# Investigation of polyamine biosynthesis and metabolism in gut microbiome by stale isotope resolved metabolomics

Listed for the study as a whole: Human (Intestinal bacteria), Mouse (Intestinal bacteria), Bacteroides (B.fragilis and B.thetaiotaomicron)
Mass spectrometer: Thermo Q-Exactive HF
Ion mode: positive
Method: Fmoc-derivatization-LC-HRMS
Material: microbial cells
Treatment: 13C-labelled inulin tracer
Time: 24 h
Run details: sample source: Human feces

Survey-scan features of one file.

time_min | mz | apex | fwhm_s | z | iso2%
9.88 | 89.060 | 2.5e6 | 5 | 1 | -
9.88 | 130.154 | 2.2e6 | 8 | - | -
9.88 | 101.096 | 1.2e6 | 5 | - | -
9.88 | 507.228 | 8.3e5 | 5 | 1 | -
9.88 | 124.087 | 6.2e5 | 2 | - | -
9.89 | 80.050 | 1.5e6 | 2 | - | -
9.91 | 81.070 | 1.7e6 | 5 | - | -
9.91 | 91.039 | 1.3e6 | 9 | 1 | -
9.91 | 88.113 | 1.9e6 | 6 | - | -
9.91 | 136.021 | 1.6e6 | 3 | - | -
9.93 | 272.128 | 1.9e6 | 5 | 1 | -
9.93 | 428.446 | 1.2e6 | 10 | 1 | -
9.94 | 89.060 | 2.5e6 | 2 | - | -
9.94 | 81.070 | 1.6e6 | 5 | - | -
9.95 | 85.065 | 7.3e5 | 69 | - | -
9.95 | 124.087 | 5.8e5 | 6 | - | -
9.96 | 540.425 | 6.1e5 | 5 | 1 | -
9.96 | 468.441 | 7.4e5 | 7 | 1 | -
9.97 | 102.128 | 2.1e6 | 5 | - | -
9.97 | 80.050 | 1.5e6 | 10 | - | -
9.99 | 89.060 | 2.5e6 | 2 | - | -
10.00 | 88.113 | 1.9e6 | 5 | - | -
10.02 | 124.087 | 6.0e5 | 4 | - | -
10.03 | 114.091 | 2.7e6 | 7 | - | -
10.03 | 81.070 | 1.6e6 | 2 | - | -
10.03 | 104.050 | 1.4e6 | 2 | - | -
10.03 | 91.039 | 1.2e6 | 2 | - | -
10.04 | 102.128 | 2.1e6 | 2 | - | -
10.04 | 81.070 | 1.7e6 | 3 | - | -
10.04 | 101.096 | 1.3e6 | 8 | - | -
10.05 | 104.050 | 1.7e6 | 1 | - | -
10.07 | 102.128 | 2.1e6 | 1 | - | -
10.07 | 136.021 | 1.6e6 | 12 | - | -
10.08 | 99.513 | 6.9e5 | 22 | - | -
10.09 | 114.092 | 2.9e6 | 7 | - | -
10.09 | 116.053 | 1.5e6 | 13 | 1 | -
10.09 | 89.060 | 2.3e6 | 3 | - | -
10.09 | 102.128 | 2.1e6 | 2 | - | -
10.09 | 81.070 | 1.7e6 | 3 | - | -
10.10 | 91.039 | 1.3e6 | 5 | - | -
10.12 | 131.156 | 1.1e6 | 2 | - | -
10.12 | 130.154 | 2.5e6 | 14 | - | -
10.13 | 102.128 | 2.1e6 | 4 | - | -
10.14 | 91.039 | 1.1e6 | 2 | - | -
10.14 | 130.119 | 8.8e5 | 3 | - | -
10.14 | 115.039 | 5.9e5 | 15 | - | -
10.17 | 80.050 | 1.5e6 | 5 | - | -
10.19 | 114.091 | 2.7e6 | 2 | - | -
10.19 | 91.039 | 1.1e6 | 2 | - | -
10.19 | 89.060 | 2.2e6 | 4 | - | -
10.20 | 102.128 | 2.2e6 | 3 | - | -
10.21 | 80.050 | 1.6e6 | 2 | - | -
10.21 | 124.087 | 7.1e5 | 9 | - | -
10.22 | 130.154 | 2.6e6 | 8 | - | -
10.22 | 130.121 | 5.0e5 | 2 | - | -
10.23 | 131.156 | 1.2e6 | 3 | - | -
10.24 | 101.096 | 1.0e6 | 9 | - | -
10.24 | 89.060 | 2.1e6 | 3 | - | -
10.25 | 102.128 | 2.1e6 | 3 | - | -
10.25 | 80.050 | 1.5e6 | 2 | - | -
10.25 | 99.513 | 7.2e5 | 8 | - | -
10.27 | 114.092 | 2.5e6 | 7 | - | -
10.28 | 81.070 | 1.4e6 | 1 | - | -
10.28 | 136.021 | 1.5e6 | 3 | - | -
10.28 | 131.156 | 1.1e6 | 3 | - | -
10.29 | 81.070 | 1.5e6 | 6 | - | -
10.29 | 130.199 | 9.2e5 | 3 | 1 | -
10.29 | 131.156 | 1.1e6 | 2 | - | -
10.30 | 130.163 | 2.0e6 | 4 | - | -
10.30 | 124.087 | 6.5e5 | 15 | - | -
10.31 | 130.119 | 9.0e5 | 2 | 1 | -
10.31 | 279.231 | 8.5e5 | 7 | - | -
10.31 | 102.128 | 2.3e6 | 3 | - | -
10.31 | 116.053 | 1.4e6 | 22 | - | -
10.32 | 80.050 | 1.5e6 | 4 | - | -
10.32 | 130.200 | 8.1e5 | 3 | - | -
10.32 | 114.091 | 2.6e6 | 2 | - | -
10.32 | 91.039 | 1.3e6 | 20 | - | -
10.32 | 130.121 | 7.1e5 | 2 | 1 | -
10.33 | 136.021 | 1.5e6 | 3 | - | -
10.33 | 116.071 | 1.2e6 | 7 | 1 | -
10.34 | 102.128 | 2.1e6 | 2 | - | -
10.35 | 323.211 | 9.5e5 | 6 | 1 | -
10.36 | 114.091 | 2.5e6 | 3 | - | -
10.36 | 101.096 | 1.1e6 | 14 | - | -
10.36 | 129.127 | 5.5e5 | 41 | - | -
10.38 | 89.060 | 2.1e6 | 2 | - | -
10.38 | 136.021 | 1.4e6 | 2 | - | -
10.39 | 102.128 | 2.2e6 | 3 | - | -
10.40 | 89.060 | 2.0e6 | 1 | - | -
10.41 | 102.128 | 2.2e6 | 2 | - | -
10.41 | 249.184 | 5.0e5 | 9 | 1 | -
10.43 | 88.113 | 2.3e6 | 5 | - | -
10.43 | 81.070 | 1.5e6 | 8 | 1 | -
10.43 | 204.138 | 1.5e6 | 6 | 1 | -
10.43 | 89.060 | 1.9e6 | 2 | - | -
10.44 | 130.119 | 8.9e5 | 4 | - | -
10.45 | 89.060 | 2.0e6 | 2 | - | -
10.47 | 577.232 | 9.2e5 | 6 | 1 | -
10.47 | 235.169 | 7.4e5 | 7 | 1 | -
